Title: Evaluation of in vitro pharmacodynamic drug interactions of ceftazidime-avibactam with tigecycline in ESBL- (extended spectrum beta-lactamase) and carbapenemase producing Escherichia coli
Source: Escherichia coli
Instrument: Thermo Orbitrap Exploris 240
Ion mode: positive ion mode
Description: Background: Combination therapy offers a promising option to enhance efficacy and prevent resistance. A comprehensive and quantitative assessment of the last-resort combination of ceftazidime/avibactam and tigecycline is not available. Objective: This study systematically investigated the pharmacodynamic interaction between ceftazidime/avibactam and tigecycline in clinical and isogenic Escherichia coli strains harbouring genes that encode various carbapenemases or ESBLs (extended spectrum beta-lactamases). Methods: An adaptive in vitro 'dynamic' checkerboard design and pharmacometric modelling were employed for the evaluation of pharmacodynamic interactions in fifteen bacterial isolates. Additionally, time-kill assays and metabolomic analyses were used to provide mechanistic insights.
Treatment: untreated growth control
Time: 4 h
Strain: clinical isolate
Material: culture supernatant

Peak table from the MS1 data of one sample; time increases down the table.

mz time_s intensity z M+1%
861.9240 588 6.4e5 - -
385.2716 588 6.3e5 - -
630.3078 588 6.2e5 - -
288.2026 589 3.3e6 1 16
269.1640 589 2.4e6 - -
243.1449 589 1.1e6 - -
412.2184 589 5.7e5 - -
203.1024 590 2.2e6 1 6
303.1658 590 1.8e6 1 21
304.1498 590 1.3e6 1 16
536.3181 590 1.2e6 1 31
274.1394 590 1.2e6 - -
269.1506 590 1.0e6 - -
512.2541 590 9.4e5 - -
261.1442 590 7.6e5 - -
129.0656 590 7.1e5 - -
193.6298 590 6.3e5 - -
404.1923 590 6.2e5 - -
246.1445 591 2.5e6 1 12
626.3128 591 1.2e6 - -
598.3183 591 1.1e6 1 29
275.1233 591 9.5e5 - -
288.1741 591 5.2e5 - -
616.2923 592 1.6e6 1 41
617.3603 592 7.8e5 - -
465.2006 593 2.6e6 1 21
167.0894 593 7.9e5 - -
86.0962 594 6.6e6 - -
265.0850 594 3.1e6 1 12
473.1873 594 7.4e5 - -
150.0581 594 4.5e6 1 7
298.1869 594 2.3e6 1 12
410.1917 594 8.2e5 1 18
376.1710 595 3.1e6 1 18
274.1757 595 1.4e6 - -
370.1580 595 1.3e6 1 20
437.2502 595 1.1e6 1 26
186.1235 596 3.9e6 2 20
233.1129 596 3.6e6 1 11
287.1346 596 5.8e5 - -
